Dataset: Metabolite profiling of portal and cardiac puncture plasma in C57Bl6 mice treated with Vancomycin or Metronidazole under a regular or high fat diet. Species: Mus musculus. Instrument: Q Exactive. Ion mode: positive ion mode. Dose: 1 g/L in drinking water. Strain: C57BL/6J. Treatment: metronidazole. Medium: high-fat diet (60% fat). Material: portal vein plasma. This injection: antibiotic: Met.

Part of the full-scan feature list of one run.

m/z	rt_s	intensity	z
516.191	348	9.5e5	-
258.107	348	4.9e5	1
83.060	348	5.9e5	-
534.375	348	2.2e5	1
112.050	348	5.5e5	-
228.267	349	9.2e5	1
342.370	349	9.1e5	1
173.091	349	2.1e5	-
593.438	349	2.0e5	2
340.391	349	5.4e5	1
515.362	349	1.7e5	-
81.017	350	1.9e6	-
372.240	350	1.7e5	1
209.200	350	1.6e5	-
388.251	350	1.5e6	1
358.225	350	2.0e5	1
603.289	351	1.8e5	1
188.053	352	2.8e5	-
203.051	352	2.8e5	-
258.277	352	7.5e5	1
139.049	352	5.5e5	1
515.027	352	1.9e5	-
211.043	352	1.6e5	-
312.360	353	4.7e5	1
242.283	353	2.5e5	1
244.077	353	6.7e5	1
300.287	353	2.6e5	1
328.318	353	2.1e5	-
472.272	353	5.8e5	1
195.185	353	4.3e5	1
318.277	353	2.7e5	1
314.339	353	1.7e5	-
200.236	354	6.6e5	-
169.075	354	4.4e5	1
186.221	354	2.6e5	1
549.384	354	1.8e5	-
212.117	354	6.9e5	1
430.386	354	1.9e5	1
348.323	355	6.2e5	1
570.116	355	1.2e6	1
245.184	355	8.7e5	1
246.093	355	2.3e5	-
549.050	355	1.9e5	1
83.060	355	5.9e5	-
284.329	356	5.6e5	1
226.142	356	2.9e5	-
214.084	356	2.2e5	-
181.169	356	2.1e5	-
323.194	356	1.8e5	-
230.246	356	1.5e6	1
216.031	356	6.4e5	1
214.252	357	1.3e6	1
224.111	357	1.6e5	-
331.037	357	5.8e5	1
615.450	357	1.6e5	2
79.019	357	2.3e5	-
231.169	358	1.7e6	1
402.355	358	1.6e5	1
529.703	358	1.9e5	-
278.246	358	3.2e5	1
144.981	358	2.1e6	-
172.205	358	2.7e5	1
474.253	358	2.1e5	1
530.037	359	1.7e5	-
339.204	359	5.9e5	1
102.127	359	7.8e5	-
314.303	359	2.6e5	1
146.979	360	1.4e6	-
131.162	360	6.0e5	-
167.153	360	2.3e5	1
129.065	360	1.7e5	-
509.157	360	7.9e5	1
330.243	360	3.0e5	1
81.017	361	1.5e6	-
218.047	361	7.5e5	1
564.058	361	1.6e5	-
282.046	361	2.2e5	-
83.060	362	5.5e5	-
87.055	362	2.8e5	-
328.228	362	2.1e5	-
510.355	362	1.7e5	-
463.813	362	3.9e5	-
469.807	362	3.7e5	1
630.164	362	2.5e5	-
353.219	362	1.8e6	-
182.189	362	2.5e5	1
465.811	362	1.0e6	1
186.220	362	4.6e5	1
202.215	363	6.0e5	1
195.148	363	2.9e5	-
96.769	363	2.0e5	-
391.072	363	1.7e5	-
231.115	363	6.9e5	-
773.154	363	5.2e5	1
354.223	363	4.0e5	-
262.036	363	1.8e5	-
563.724	363	1.5e5	-
182.984	363	3.1e5	-
306.240	363	2.1e5	1
637.463	363	2.0e5	2
